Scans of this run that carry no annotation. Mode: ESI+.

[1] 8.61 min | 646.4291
- 81.030 (5)
- 87.043 (3)
- 93.071 (4)
- 99.079 (10)
- 139.058 (2)
- 157.117 (7)
- 160.108 (3)
- 175.129 (4)
- 177.118 (3)
- 178.118 (3)
- 206.139 (10)
- 247.826 (3)
- 257.150 (3)
- 264.184 (11)
- 293.201 (2)
- 309.208 (3)
- 317.086 (4)
- 331.239 (3)
- 337.063 (3)
- 337.105 (65)
- 338.078 (4)
- 338.112 (4)
- 356.006 (4)
- 371.196 (3)
- 387.234 (2)
- 407.299 (3)
- 496.212 (4)
- 554.666 (3)
- 601.298 (3)
- 623.424 (6)
- 643.461 (5)
- 643.908 (3)
- 643.953 (13)
- 644.455 (25)
- 644.614 (3)
- 646.430 (100)

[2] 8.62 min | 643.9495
- 99.081 (42)
- 115.075 (21)
- 117.079 (19)
- 117.093 (20)
- 158.105 (18)
- 164.933 (24)
- 196.103 (21)
- 206.141 (58)
- 211.094 (20)
- 213.111 (16)
- 215.165 (20)
- 235.152 (22)
- 248.166 (22)
- 264.854 (16)
- 265.179 (18)
- 290.732 (27)
- 304.974 (17)
- 310.190 (19)
- 337.062 (16)
- 337.106 (52)
- 478.801 (20)
- 496.852 (18)
- 509.104 (19)
- 517.137 (16)
- 522.580 (26)
- 589.394 (17)
- 640.323 (17)
- 640.368 (20)
- 640.418 (100)
- 640.853 (23)
- 640.911 (86)
- 641.421 (28)
- 641.468 (23)
- 641.791 (18)
- 641.952 (22)
- 642.409 (26)

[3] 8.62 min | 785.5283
- 81.028 (12)
- 101.097 (6)
- 117.092 (36)
- 124.086 (6)
- 135.106 (6)
- 157.126 (6)
- 228.813 (7)
- 233.176 (7)
- 244.145 (6)
- 257.158 (6)
- 301.212 (10)
- 313.197 (10)
- 332.207 (6)
- 337.101 (6)
- 349.249 (6)
- 365.135 (25)
- 390.256 (6)
- 431.946 (11)
- 447.294 (15)
- 505.347 (8)
- 563.398 (7)
- 621.403 (6)
- 735.487 (6)
- 775.065 (7)
- 776.044 (6)
- 782.109 (9)
- 782.581 (10)
- 782.849 (7)
- 783.057 (13)
- 783.480 (6)
- 783.549 (24)
- 783.837 (7)
- 785.531 (100)

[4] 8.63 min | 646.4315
- 81.028 (3)
- 85.099 (2)
- 87.045 (4)
- 99.078 (5)
- 101.096 (3)
- 115.076 (4)
- 125.084 (2)
- 157.122 (7)
- 175.133 (3)
- 177.119 (9)
- 184.891 (2)
- 204.156 (2)
- 206.143 (6)
- 215.163 (3)
- 233.175 (2)
- 235.163 (6)
- 264.186 (2)
- 270.824 (2)
- 284.812 (3)
- 322.225 (2)
- 335.880 (2)
- 337.067 (3)
- 337.105 (32)
- 338.094 (3)
- 429.288 (3)
- 623.423 (4)
- 643.488 (3)
- 643.943 (15)
- 644.457 (11)
- 644.621 (2)
- 646.430 (100)

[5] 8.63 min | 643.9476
- 81.030 (25)
- 87.083 (14)
- 99.080 (44)
- 108.087 (16)
- 117.089 (12)
- 137.059 (14)
- 157.121 (15)
- 158.122 (12)
- 177.121 (17)
- 182.183 (13)
- 216.172 (17)
- 262.250 (15)
- 293.707 (13)
- 308.825 (13)
- 337.110 (28)
- 338.113 (13)
- 365.140 (18)
- 367.261 (15)
- 447.333 (13)
- 528.654 (13)
- 538.400 (12)
- 549.110 (13)
- 591.371 (14)
- 601.496 (13)
- 623.433 (14)
- 625.913 (14)
- 640.416 (67)
- 640.907 (26)
- 641.438 (49)
- 641.937 (15)
- 643.955 (100)

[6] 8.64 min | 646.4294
- 99.078 (5)
- 117.089 (4)
- 157.122 (10)
- 177.120 (2)
- 180.111 (2)
- 184.887 (2)
- 206.140 (2)
- 215.164 (4)
- 233.164 (3)
- 235.160 (12)
- 238.902 (3)
- 264.183 (4)
- 286.825 (2)
- 291.214 (3)
- 293.215 (3)
- 337.061 (3)
- 337.104 (48)
- 369.772 (2)
- 478.122 (2)
- 501.613 (2)
- 565.032 (2)
- 595.067 (2)
- 623.433 (6)
- 643.456 (3)
- 643.516 (2)
- 643.948 (20)
- 644.393 (3)
- 644.451 (13)
- 646.427 (100)

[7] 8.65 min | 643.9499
- 87.041 (12)
- 99.077 (17)
- 101.095 (13)
- 156.022 (15)
- 205.891 (15)
- 206.138 (26)
- 235.163 (15)
- 264.175 (21)
- 293.206 (13)
- 337.098 (17)
- 344.026 (11)
- 349.267 (17)
- 365.133 (20)
- 588.885 (13)
- 595.898 (17)
- 623.426 (24)
- 631.690 (12)
- 632.086 (15)
- 640.413 (52)
- 640.911 (100)
- 641.405 (28)
- 641.440 (34)
- 641.482 (46)
- 641.933 (17)
- 643.952 (55)

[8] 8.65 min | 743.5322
- 87.044 (39)
- 99.079 (46)
- 115.076 (44)
- 117.089 (100)
- 157.120 (57)
- 175.131 (100)
- 197.117 (41)
- 233.172 (38)
- 247.830 (41)
- 273.186 (43)
- 286.859 (46)
- 305.873 (56)
- 306.283 (39)
- 313.198 (37)
- 337.106 (65)
- 349.259 (35)
- 371.741 (36)
- 380.240 (32)
- 438.284 (45)
- 447.297 (35)
- 467.799 (40)
- 505.336 (54)
- 525.375 (32)
- 554.383 (57)
- 583.400 (45)
- 612.410 (41)
- 679.457 (47)
- 736.533 (42)
- 737.516 (42)
- 738.190 (34)
- 741.498 (72)
- 741.551 (39)
- 741.868 (40)
- 743.535 (89)

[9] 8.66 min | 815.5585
- 81.032 (9)
- 87.044 (13)
- 99.080 (21)
- 101.095 (7)
- 117.089 (16)
- 159.134 (9)
- 175.130 (12)
- 215.142 (7)
- 233.173 (10)
- 273.187 (6)
- 292.853 (5)
- 305.869 (6)
- 338.114 (6)
- 365.139 (7)
- 383.269 (4)
- 409.773 (5)
- 445.280 (4)
- 464.902 (4)
- 467.309 (7)
- 496.829 (7)
- 524.835 (5)
- 525.854 (6)
- 554.873 (4)
- 563.380 (5)
- 563.904 (4)
- 582.387 (5)
- 612.912 (6)
- 648.901 (5)
- 679.440 (6)
- 737.528 (4)
- 764.184 (5)
- 795.545 (6)
- 805.073 (5)
- 813.087 (27)
- 813.580 (11)
- 815.564 (100)

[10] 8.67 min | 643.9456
- 81.026 (12)
- 99.083 (19)
- 117.091 (16)
- 119.049 (14)
- 137.044 (14)
- 157.119 (21)
- 177.119 (16)
- 199.122 (11)
- 203.185 (12)
- 206.137 (14)
- 256.179 (15)
- 258.892 (14)
- 284.810 (11)
- 337.103 (25)
- 338.105 (22)
- 365.135 (11)
- 385.251 (12)
- 389.299 (13)
- 411.274 (14)
- 427.735 (12)
- 441.212 (15)
- 501.305 (12)
- 525.832 (13)
- 565.380 (14)
- 594.425 (15)
- 601.405 (14)
- 623.432 (17)
- 640.411 (94)
- 640.911 (66)
- 641.422 (26)
- 641.921 (41)
- 643.953 (100)

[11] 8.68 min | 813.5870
- 81.032 (18)
- 87.042 (32)
- 99.079 (25)
- 117.061 (17)
- 117.090 (100)
- 175.134 (46)
- 186.124 (17)
- 233.170 (28)
- 242.288 (19)
- 267.177 (28)
- 305.857 (17)
- 319.747 (17)
- 337.105 (52)
- 371.244 (26)
- 476.343 (29)
- 496.333 (18)
- 505.334 (21)
- 525.352 (25)
- 525.853 (25)
- 554.370 (22)
- 563.368 (32)
- 612.407 (39)
- 621.427 (19)
- 635.621 (16)
- 637.989 (17)
- 661.428 (19)
- 698.475 (20)
- 727.480 (26)
- 728.467 (23)
- 737.500 (28)
- 738.515 (38)
- 754.556 (20)
- 795.544 (17)
- 804.573 (28)
- 811.596 (22)
- 813.596 (93)

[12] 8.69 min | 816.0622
- 99.079 (3)
- 101.095 (2)
- 115.074 (2)
- 117.091 (8)
- 157.122 (2)
- 175.134 (5)
- 195.149 (3)
- 215.144 (4)
- 233.180 (3)
- 267.178 (3)
- 273.196 (2)
- 325.216 (2)
- 337.108 (4)
- 360.245 (2)
- 363.910 (3)
- 371.240 (2)
- 383.258 (2)
- 389.256 (2)
- 438.290 (3)
- 438.787 (2)
- 447.292 (4)
- 505.339 (2)
- 525.353 (3)
- 563.375 (2)
- 612.427 (2)
- 621.414 (2)
- 641.940 (2)
- 679.461 (3)
- 737.514 (2)
- 795.544 (2)
- 812.071 (2)
- 812.562 (3)
- 813.084 (19)
- 813.585 (16)
- 814.090 (7)
- 816.062 (100)

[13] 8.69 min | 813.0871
- 81.030 (20)
- 101.097 (11)
- 117.090 (55)
- 157.100 (14)
- 157.124 (15)
- 175.134 (27)
- 186.123 (11)
- 215.148 (15)
- 233.111 (11)
- 233.176 (38)
- 244.166 (18)
- 264.273 (14)
- 273.178 (13)
- 291.218 (15)
- 305.875 (14)
- 331.221 (13)
- 337.104 (14)
- 380.244 (18)
- 409.263 (18)
- 429.312 (11)
- 438.286 (23)
- 445.286 (13)
- 447.309 (11)
- 468.315 (11)
- 525.353 (12)
- 525.849 (11)
- 679.458 (17)
- 719.502 (15)
- 728.990 (9)
- 777.533 (13)
- 804.561 (10)
- 809.053 (10)
- 810.598 (12)
- 813.082 (100)

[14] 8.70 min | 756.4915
- 81.028 (3)
- 87.028 (3)
- 87.043 (12)
- 101.098 (6)
- 115.076 (4)
- 117.092 (8)
- 184.072 (3)
- 195.042 (2)
- 200.122 (5)
- 203.186 (2)
- 229.121 (3)
- 258.164 (6)
- 302.200 (2)
- 315.120 (3)
- 329.196 (3)
- 337.103 (11)
- 342.205 (3)
- 369.245 (3)
- 393.234 (3)
- 417.249 (3)
- 433.475 (3)
- 445.279 (3)
- 479.250 (3)
- 505.599 (3)
- 589.112 (2)
- 601.395 (3)
- 608.165 (3)
- 629.597 (3)
- 733.497 (6)
- 734.019 (5)
- 734.496 (3)
- 753.918 (3)
- 754.017 (30)
- 754.169 (4)
- 754.520 (26)
- 756.497 (100)

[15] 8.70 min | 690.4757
- 81.033 (6)
- 88.046 (3)
- 99.077 (4)
- 116.080 (3)
- 117.091 (7)
- 133.085 (3)
- 157.126 (7)
- 174.162 (3)
- 177.124 (6)
- 200.121 (6)
- 206.141 (3)
- 235.164 (9)
- 265.247 (3)
- 288.191 (3)
- 293.210 (7)
- 295.194 (4)
- 300.871 (4)
- 309.894 (3)
- 335.260 (4)
- 365.133 (3)
- 370.268 (4)
- 387.231 (3)
- 424.721 (3)
- 524.691 (3)
- 612.921 (3)
- 615.813 (4)
- 679.756 (4)
- 686.459 (4)
- 687.134 (4)
- 687.465 (4)
- 687.523 (3)
- 687.818 (4)
- 687.993 (14)
- 688.081 (3)
- 688.486 (10)
- 690.472 (100)

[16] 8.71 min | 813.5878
- 87.043 (17)
- 99.078 (19)
- 117.091 (67)
- 159.139 (12)
- 175.133 (31)
- 215.143 (14)
- 233.172 (51)
- 242.285 (11)
- 291.216 (21)
- 337.107 (22)
- 363.919 (17)
- 409.273 (14)
- 447.291 (21)
- 467.314 (20)
- 467.811 (12)
- 525.359 (22)
- 554.374 (12)
- 583.384 (12)
- 621.420 (21)
- 677.449 (12)
- 679.474 (14)
- 727.471 (11)
- 737.496 (17)
- 795.543 (18)
- 805.071 (20)
- 811.065 (13)
- 811.110 (27)
- 812.084 (13)
- 813.588 (100)

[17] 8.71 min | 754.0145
- 87.044 (58)
- 145.085 (10)
- 175.135 (10)
- 203.128 (7)
- 229.149 (5)
- 261.170 (8)
- 291.214 (6)
- 337.102 (28)
- 338.115 (7)
- 355.244 (6)
- 363.918 (6)
- 371.243 (5)
- 379.246 (6)
- 390.262 (5)
- 399.229 (7)
- 417.233 (6)
- 581.380 (6)
- 710.471 (6)
- 733.497 (15)
- 733.998 (19)
- 735.486 (6)
- 737.499 (6)
- 751.546 (19)
- 751.600 (8)
- 752.046 (11)
- 754.013 (100)

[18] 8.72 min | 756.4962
- 81.031 (4)
- 87.044 (11)
- 99.081 (2)
- 117.091 (4)
- 145.085 (2)
- 171.099 (2)
- 200.118 (3)
- 203.125 (3)
- 226.118 (1)
- 233.174 (3)
- 287.177 (1)
- 292.269 (1)
- 299.149 (2)
- 337.107 (6)
- 338.107 (3)
- 365.138 (2)
- 417.255 (1)
- 487.331 (1)
- 533.327 (2)
- 680.451 (2)
- 733.500 (4)
- 733.987 (3)
- 735.479 (2)
- 753.050 (1)
- 754.022 (31)
- 754.185 (3)
- 754.519 (39)
- 754.864 (1)
- 756.495 (100)

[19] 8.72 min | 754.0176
- 81.030 (6)
- 87.044 (53)
- 166.143 (10)
- 175.132 (9)
- 200.122 (11)
- 203.130 (8)
- 209.221 (7)
- 255.156 (6)
- 258.171 (9)
- 273.184 (7)
- 287.194 (6)
- 287.683 (8)
- 329.243 (6)
- 337.103 (27)
- 417.236 (7)
- 475.285 (7)
- 574.418 (7)
- 667.946 (7)
- 691.006 (6)
- 691.445 (7)
- 723.443 (6)
- 733.495 (27)
- 733.990 (14)
- 734.499 (9)
- 738.529 (7)
- 742.111 (7)
- 750.442 (7)
- 751.540 (18)
- 752.042 (10)
- 754.020 (100)

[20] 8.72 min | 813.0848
- 99.080 (17)
- 101.096 (14)
- 115.074 (16)
- 117.090 (33)
- 175.134 (17)
- 186.128 (8)
- 233.172 (12)
- 273.168 (7)
- 273.197 (9)
- 292.226 (8)
- 302.209 (11)
- 360.248 (7)
- 389.255 (11)
- 409.773 (7)
- 429.284 (10)
- 438.282 (11)
- 438.784 (16)
- 447.292 (8)
- 505.338 (12)
- 525.356 (11)
- 554.860 (9)
- 563.372 (9)
- 582.408 (8)
- 612.418 (8)
- 642.952 (8)
- 729.004 (8)
- 737.502 (10)
- 795.533 (12)
- 808.218 (7)
- 813.086 (100)

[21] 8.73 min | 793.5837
- 87.045 (8)
- 99.076 (8)
- 101.098 (12)
- 117.090 (100)
- 118.095 (10)
- 146.115 (14)
- 157.122 (11)
- 175.037 (8)
- 175.132 (86)
- 176.139 (8)
- 190.906 (9)
- 203.128 (8)
- 204.157 (33)
- 233.175 (59)
- 234.177 (7)
- 251.184 (10)
- 262.197 (10)
- 263.198 (14)
- 291.215 (30)
- 291.679 (9)
- 292.219 (12)
- 320.227 (9)
- 321.067 (8)
- 321.234 (8)
- 337.108 (21)
- 349.258 (9)
- 365.149 (9)
- 454.724 (8)
- 484.694 (8)
- 540.848 (8)
- 678.193 (11)
- 745.834 (7)
- 756.513 (13)
- 757.505 (8)
- 791.520 (13)
- 792.075 (10)

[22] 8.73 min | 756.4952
- 81.030 (2)
- 87.043 (14)
- 99.080 (2)
- 145.083 (1)
- 175.136 (2)
- 197.117 (1)
- 200.121 (2)
- 203.125 (3)
- 229.141 (1)
- 233.174 (2)
- 258.163 (4)
- 261.169 (3)
- 262.177 (1)
- 287.188 (1)
- 298.203 (1)
- 337.102 (6)
- 345.224 (1)
- 365.138 (2)
- 372.251 (1)
- 444.747 (1)
- 491.491 (1)
- 619.406 (1)
- 704.478 (2)
- 710.987 (1)
- 733.498 (4)
- 733.990 (3)
- 734.995 (1)
- 752.538 (2)
- 753.682 (1)
- 754.017 (34)
- 754.333 (1)
- 754.520 (34)
- 756.496 (100)

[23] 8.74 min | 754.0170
- 81.030 (8)
- 87.044 (73)
- 99.080 (8)
- 145.086 (10)
- 197.117 (7)
- 200.126 (9)
- 203.132 (15)
- 255.153 (7)
- 261.171 (9)
- 319.209 (7)
- 337.108 (17)
- 338.118 (6)
- 341.203 (6)
- 359.195 (8)
- 427.267 (5)
- 525.355 (5)
- 582.385 (6)
- 681.424 (6)
- 704.474 (6)
- 705.305 (5)
- 733.500 (21)
- 733.974 (10)
- 734.501 (6)
- 735.998 (6)
- 750.143 (5)
- 751.519 (18)
- 751.549 (16)
- 751.615 (6)
- 752.039 (26)
- 754.020 (100)

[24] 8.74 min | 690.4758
- 81.070 (3)
- 87.044 (5)
- 99.082 (3)
- 157.129 (5)
- 175.131 (3)
- 181.868 (3)
- 190.904 (4)
- 195.979 (4)
- 200.122 (3)
- 229.141 (6)
- 229.192 (4)
- 235.157 (5)
- 244.162 (2)
- 262.209 (3)
- 267.176 (3)
- 273.189 (3)
- 293.206 (6)
- 337.105 (4)
- 351.242 (4)
- 358.823 (3)
- 543.343 (3)
- 611.442 (3)
- 637.621 (3)
- 679.490 (5)
- 680.028 (5)
- 687.688 (3)
- 688.013 (6)
- 688.500 (9)
- 688.811 (3)
- 688.855 (4)
- 690.475 (100)

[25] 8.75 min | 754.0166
- 81.030 (4)
- 87.044 (47)
- 99.079 (4)
- 117.092 (10)
- 145.088 (5)
- 175.132 (7)
- 183.064 (5)
- 200.123 (6)
- 203.129 (14)
- 229.147 (7)
- 233.174 (8)
- 258.170 (15)
- 261.175 (4)
- 287.181 (7)
- 313.729 (4)
- 337.105 (12)
- 341.204 (4)
- 531.297 (6)
- 532.225 (4)
- 533.339 (4)
- 542.159 (4)
- 545.386 (4)
- 563.391 (4)
- 704.482 (8)
- 704.975 (4)
- 707.440 (4)
- 733.500 (5)
- 733.991 (12)
- 751.538 (13)
- 752.043 (15)
- 752.514 (5)
- 754.015 (100)

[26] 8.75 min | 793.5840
- 108.084 (10)
- 115.073 (8)
- 117.090 (49)
- 118.094 (18)
- 135.107 (12)
- 146.114 (12)
- 175.134 (100)
- 176.140 (12)
- 177.135 (7)
- 191.903 (10)
- 204.137 (9)
- 204.153 (13)
- 233.174 (45)
- 234.176 (7)
- 281.141 (7)
- 291.218 (21)
- 292.222 (9)
- 302.838 (7)
- 329.215 (7)
- 337.104 (12)
- 338.116 (7)
- 349.262 (10)
- 365.237 (8)
- 407.299 (12)
- 409.300 (9)
- 523.372 (7)
- 525.351 (8)
- 704.980 (8)
- 734.479 (8)
- 747.034 (9)
- 747.479 (11)
- 756.996 (7)
- 758.507 (7)
- 776.539 (7)
- 791.555 (9)
- 792.038 (12)

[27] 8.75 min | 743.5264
- 81.033 (9)
- 87.044 (100)
- 88.049 (7)
- 117.091 (30)
- 157.124 (10)
- 159.137 (8)
- 175.129 (15)
- 200.116 (10)
- 203.128 (21)
- 215.150 (8)
- 229.143 (19)
- 233.182 (8)
- 244.169 (7)
- 258.164 (16)
- 261.166 (8)
- 287.185 (10)
- 291.221 (10)
- 363.911 (9)
- 429.287 (7)
- 447.290 (7)
- 467.304 (13)
- 506.340 (7)
- 525.318 (7)
- 525.348 (8)
- 564.416 (8)
- 621.419 (12)
- 679.468 (12)
- 736.211 (7)
- 737.503 (16)
- 738.182 (7)
- 738.512 (12)

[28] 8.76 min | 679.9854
- 81.031 (7)
- 87.045 (2)
- 99.080 (5)
- 115.076 (3)
- 157.125 (10)
- 166.126 (3)
- 177.117 (7)
- 183.103 (2)
- 197.048 (3)
- 204.152 (3)
- 206.126 (3)
- 233.077 (4)
- 233.140 (3)
- 235.164 (8)
- 241.822 (3)
- 316.714 (2)
- 337.105 (64)
- 338.108 (17)
- 339.111 (3)
- 364.973 (3)
- 365.077 (8)
- 365.137 (100)
- 366.141 (13)
- 367.141 (5)
- 501.245 (3)
- 512.977 (2)
- 522.910 (3)
- 523.040 (3)
- 631.398 (3)
- 634.723 (3)
- 644.445 (3)
- 675.922 (3)
- 676.464 (8)
- 676.946 (9)
- 677.408 (33)
- 678.424 (8)

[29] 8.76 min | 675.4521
- 81.029 (4)
- 87.044 (9)
- 99.071 (2)
- 115.072 (2)
- 117.094 (5)
- 157.121 (12)
- 173.107 (3)
- 206.141 (19)
- 235.162 (2)
- 244.159 (3)
- 261.115 (3)
- 264.180 (3)
- 283.825 (3)
- 293.200 (3)
- 293.698 (5)
- 295.228 (3)
- 297.212 (3)
- 313.175 (3)
- 313.208 (3)
- 322.223 (2)
- 337.104 (32)
- 338.115 (7)
- 349.237 (3)
- 365.137 (59)
- 366.139 (8)
- 397.393 (2)
- 523.825 (3)
- 527.381 (2)
- 537.492 (2)
- 545.365 (3)
- 573.356 (3)
- 610.392 (3)
- 631.395 (5)
- 672.967 (34)
- 673.471 (14)
- 675.450 (100)

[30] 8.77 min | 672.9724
- 99.079 (33)
- 107.084 (12)
- 108.087 (19)
- 117.090 (47)
- 157.126 (29)
- 175.131 (13)
- 215.162 (21)
- 235.164 (24)
- 262.273 (15)
- 327.206 (13)
- 337.005 (18)
- 337.105 (29)
- 338.118 (13)
- 339.279 (14)
- 369.230 (17)
- 386.764 (14)
- 387.238 (24)
- 551.709 (13)
- 610.415 (17)
- 616.359 (13)
- 631.911 (18)
- 651.618 (14)
- 652.447 (22)
- 653.441 (15)
- 661.434 (15)
- 669.279 (25)
- 669.415 (43)
- 669.622 (38)
- 669.933 (77)
- 670.001 (19)
- 670.150 (13)
- 670.451 (58)
- 670.931 (18)
- 670.957 (21)
- 671.217 (15)
- 672.968 (100)

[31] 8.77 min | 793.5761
- 80.949 (17)
- 83.088 (12)
- 87.049 (16)
- 99.069 (11)
- 99.085 (14)
- 107.074 (10)
- 116.081 (9)
- 117.091 (98)
- 149.114 (8)
- 157.124 (13)
- 166.122 (10)
- 175.134 (100)
- 190.904 (23)
- 195.143 (12)
- 204.153 (55)
- 215.166 (12)
- 217.936 (8)
- 226.156 (9)
- 233.173 (37)
- 275.216 (12)
- 287.686 (12)
- 291.192 (8)
- 291.225 (25)
- 337.063 (11)
- 338.100 (11)
- 347.234 (10)
- 365.146 (9)
- 407.295 (10)
- 452.720 (11)
- 465.352 (11)
- 523.394 (12)
- 719.513 (8)
- 739.483 (13)
- 756.996 (11)
- 758.518 (9)
- 791.527 (17)

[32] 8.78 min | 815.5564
- 99.079 (3)
- 115.074 (2)
- 117.091 (7)
- 157.122 (5)
- 175.136 (2)
- 233.172 (2)
- 244.165 (2)
- 305.873 (2)
- 313.202 (2)
- 331.228 (2)
- 337.107 (3)
- 362.266 (2)
- 371.241 (4)
- 389.254 (2)
- 438.286 (2)
- 496.329 (2)
- 497.336 (2)
- 505.337 (3)
- 525.355 (3)
- 563.383 (2)
- 574.935 (1)
- 583.391 (2)
- 603.409 (2)
- 612.921 (2)
- 621.420 (2)
- 622.415 (2)
- 680.466 (2)
- 719.490 (2)
- 737.503 (2)
- 796.541 (2)
- 805.076 (2)
- 812.069 (2)
- 812.545 (2)
- 813.084 (14)
- 813.586 (10)
- 815.563 (100)

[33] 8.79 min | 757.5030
- 87.042 (54)
- 116.078 (13)
- 117.093 (13)
- 148.892 (7)
- 151.111 (8)
- 169.067 (9)
- 186.124 (12)
- 188.067 (7)
- 203.127 (9)
- 214.144 (12)
- 227.123 (9)
- 229.145 (9)
- 233.178 (7)
- 234.177 (11)
- 272.181 (10)
- 337.113 (34)
- 354.870 (7)
- 441.344 (8)
- 443.293 (7)
- 473.264 (7)
- 521.315 (7)
- 545.370 (9)
- 671.468 (7)
- 675.456 (14)
- 733.492 (13)
- 733.993 (19)
- 750.847 (8)
- 754.022 (85)
- 754.518 (70)
- 754.855 (10)
- 755.021 (61)
- 755.136 (10)
- 755.499 (13)
- 755.542 (13)
- 757.498 (100)

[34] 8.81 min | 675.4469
- 81.031 (8)
- 81.068 (3)
- 87.045 (6)
- 99.046 (3)
- 99.080 (6)
- 108.087 (3)
- 117.090 (3)
- 157.121 (21)
- 206.142 (5)
- 233.174 (3)
- 235.161 (6)
- 261.184 (2)
- 293.152 (4)
- 337.105 (27)
- 338.101 (6)
- 342.779 (3)
- 343.779 (3)
- 365.135 (71)
- 366.139 (4)
- 469.318 (3)
- 524.710 (3)
- 549.904 (3)
- 573.362 (4)
- 652.955 (3)
- 672.439 (4)
- 672.970 (32)
- 673.366 (3)
- 673.418 (6)
- 673.469 (18)
- 673.527 (5)
- 675.449 (100)

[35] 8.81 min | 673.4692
- 87.043 (33)
- 99.081 (42)
- 115.080 (20)
- 168.097 (16)
- 206.141 (25)
- 233.178 (23)
- 235.169 (23)
- 258.174 (27)
- 259.850 (22)
- 264.174 (34)
- 281.018 (15)
- 301.179 (15)
- 308.147 (16)
- 313.203 (15)
- 337.107 (33)
- 359.360 (17)
- 365.136 (41)
- 371.367 (18)
- 385.308 (28)
- 402.742 (14)
- 469.005 (15)
- 572.793 (15)
- 617.900 (16)
- 629.362 (20)
- 631.405 (25)
- 652.943 (18)
- 669.938 (65)
- 670.383 (22)
- 670.425 (35)
- 670.545 (18)
- 670.920 (13)
- 670.965 (47)
- 671.501 (26)
- 673.473 (100)

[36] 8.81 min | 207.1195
- 83.057 (8)
- 84.046 (3)
- 113.877 (5)
- 124.086 (14)
- 125.086 (3)
- 126.070 (5)
- 148.088 (37)
- 149.094 (2)
- 150.066 (4)
- 151.057 (2)
- 151.073 (2)
- 165.113 (69)
- 166.098 (15)
- 167.105 (3)
- 191.163 (2)
- 207.123 (100)

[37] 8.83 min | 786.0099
- 87.043 (33)
- 99.078 (14)
- 101.078 (8)
- 145.081 (11)
- 175.101 (8)
- 185.118 (7)
- 190.905 (16)
- 200.128 (9)
- 203.129 (9)
- 233.176 (8)
- 235.139 (6)
- 243.146 (10)
- 258.159 (9)
- 273.217 (13)
- 291.213 (9)
- 337.102 (20)
- 357.163 (8)
- 409.116 (8)
- 450.717 (8)
- 453.216 (7)
- 466.291 (7)
- 484.343 (8)
- 589.659 (6)
- 631.497 (6)
- 646.428 (6)
- 741.483 (9)
- 756.493 (10)
- 762.499 (12)
- 763.518 (6)
- 782.658 (6)
- 783.041 (25)
- 783.532 (22)
- 783.778 (8)
- 783.882 (9)
- 784.036 (8)
- 786.015 (100)

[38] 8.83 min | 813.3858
- 81.031 (9)
- 87.040 (9)
- 99.079 (16)
- 115.074 (12)
- 117.088 (21)
- 157.123 (21)
- 166.132 (8)
- 175.131 (15)
- 186.123 (11)
- 210.204 (8)
- 244.169 (24)
- 248.155 (8)
- 273.187 (11)
- 284.870 (11)
- 305.891 (9)
- 311.878 (9)
- 313.710 (8)
- 325.219 (9)
- 329.195 (9)
- 337.108 (100)
- 338.108 (13)
- 371.248 (11)
- 380.245 (11)
- 389.274 (10)
- 438.289 (16)
- 447.224 (9)
- 447.285 (12)
- 467.306 (8)
- 467.813 (13)
- 505.333 (8)
- 583.388 (11)
- 621.427 (19)
- 727.970 (10)
- 810.598 (10)
- 811.645 (9)
- 811.798 (8)

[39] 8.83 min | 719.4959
- 87.043 (27)
- 99.076 (9)
- 108.087 (9)
- 115.077 (11)
- 117.093 (20)
- 118.095 (15)
- 166.129 (12)
- 176.138 (9)
- 179.068 (8)
- 186.123 (12)
- 195.145 (8)
- 206.133 (8)
- 229.144 (30)
- 231.055 (9)
- 233.173 (37)
- 234.176 (16)
- 253.188 (10)
- 291.214 (8)
- 318.870 (8)
- 343.189 (11)
- 350.803 (8)
- 355.056 (8)
- 358.230 (12)
- 386.771 (8)
- 402.761 (10)
- 421.283 (14)
- 540.849 (9)
- 582.396 (11)
- 595.376 (13)
- 634.431 (11)
- 665.468 (8)
- 667.111 (8)
- 679.445 (12)
- 682.563 (11)
- 698.467 (9)
- 719.498 (100)

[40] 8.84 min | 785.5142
- 87.043 (13)
- 99.080 (2)
- 115.074 (5)
- 145.087 (3)
- 154.059 (2)
- 175.128 (2)
- 190.902 (3)
- 201.121 (2)
- 203.132 (3)
- 214.134 (3)
- 215.162 (4)
- 229.147 (5)
- 258.160 (3)
- 284.819 (2)
- 287.181 (5)
- 298.215 (3)
- 316.212 (2)
- 328.199 (2)
- 337.101 (10)
- 365.131 (2)
- 562.378 (3)
- 581.375 (2)
- 698.444 (2)
- 698.965 (3)
- 699.462 (4)
- 727.487 (3)
- 733.488 (2)
- 763.010 (3)
- 781.016 (2)
- 783.045 (27)
- 783.190 (4)
- 783.541 (32)
- 783.890 (2)
- 785.515 (100)

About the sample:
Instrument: maXis
Run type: blank
Data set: Danone fermentation study
